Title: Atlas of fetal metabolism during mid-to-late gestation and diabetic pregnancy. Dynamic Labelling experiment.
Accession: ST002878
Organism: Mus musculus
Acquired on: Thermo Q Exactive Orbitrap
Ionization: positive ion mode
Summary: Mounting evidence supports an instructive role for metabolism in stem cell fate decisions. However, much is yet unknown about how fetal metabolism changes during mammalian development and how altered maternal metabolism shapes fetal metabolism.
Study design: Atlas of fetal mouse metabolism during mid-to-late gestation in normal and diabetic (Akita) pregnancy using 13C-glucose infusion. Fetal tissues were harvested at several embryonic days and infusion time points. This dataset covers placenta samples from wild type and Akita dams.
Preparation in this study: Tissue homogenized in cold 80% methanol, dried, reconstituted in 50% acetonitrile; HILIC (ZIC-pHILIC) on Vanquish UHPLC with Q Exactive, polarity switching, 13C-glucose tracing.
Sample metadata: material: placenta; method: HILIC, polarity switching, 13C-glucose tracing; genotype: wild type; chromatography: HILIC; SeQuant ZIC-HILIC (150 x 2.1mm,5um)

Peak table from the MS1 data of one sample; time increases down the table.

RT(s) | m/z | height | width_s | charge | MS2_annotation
126 | 156.1382 | 8.6e5 | 13 | - |
126 | 283.2374 | 7.8e5 | 9 | 1 |
126 | 168.1018 | 6.5e5 | 10 | - |
126 | 230.1384 | 6.2e5 | 13 | - |
126 | 302.1955 | 6.1e5 | 16 | - |
126 | 151.0752 | 6.1e5 | 13 | - |
126 | 161.0959 | 5.4e5 | 13 | - |
126 | 179.1065 | 5.3e5 | 13 | - |
126 | 189.0908 | 5.2e5 | 13 | - |
126 | 329.2063 | 4.1e5 | 13 | - |
126 | 329.2790 | 3.3e5 | 19 | - |
126 | 229.1542 | 3.2e5 | 13 | - |
126 | 166.1225 | 2.5e5 | 12 | - |
126 | 243.1224 | 2.3e5 | 9 | - |
126 | 197.1170 | 2.1e5 | 13 | - |
126 | 239.1386 | 1.9e5 | 22 | - |
126 | 172.0966 | 1.9e5 | 16 | - |
129 | 184.1331 | 3.5e6 | 12 | 1 | C10H18NO2+
129 | 218.1384 | 1.9e6 | 10 | - |
129 | 187.1439 | 1.2e6 | 16 | - |
129 | 154.1225 | 9.1e5 | 12 | - |
129 | 182.1175 | 9.0e5 | 12 | - |
129 | 228.1227 | 7.7e5 | 12 | - |
129 | 165.0909 | 4.9e5 | 34 | 1 |
129 | 191.1064 | 4.5e5 | 12 | - |
129 | 232.1540 | 4.1e5 | 10 | - |
129 | 214.1434 | 4.1e5 | 12 | - |
129 | 208.1330 | 3.6e5 | 12 | - |
129 | 216.1227 | 3.2e5 | 12 | - |
129 | 246.1331 | 2.6e5 | 22 | - |
133 | 114.0915 | 1.6e6 | 13 | 1 |
133 | 234.0766 | 7.1e5 | 159 | - |
133 | 227.1750 | 3.7e5 | 19 | - |
139 | 125.0961 | 6.7e5 | 36 | - |
139 | 181.0258 | 3.7e5 | 16 | - |
142 | 124.1121 | 1.4e6 | 36 | - | C8H14N+
145 | 173.1282 | 2.3e5 | 23 | 1 |
149 | 298.0962 | 7.2e5 | 23 | 1 | 5'-methylthioadenosine, C11H15N5O3S [M+H]+
159 | 144.9819 | 1.1e6 | 13 | 1 |
159 | 124.0523 | 2.4e5 | 13 | - |
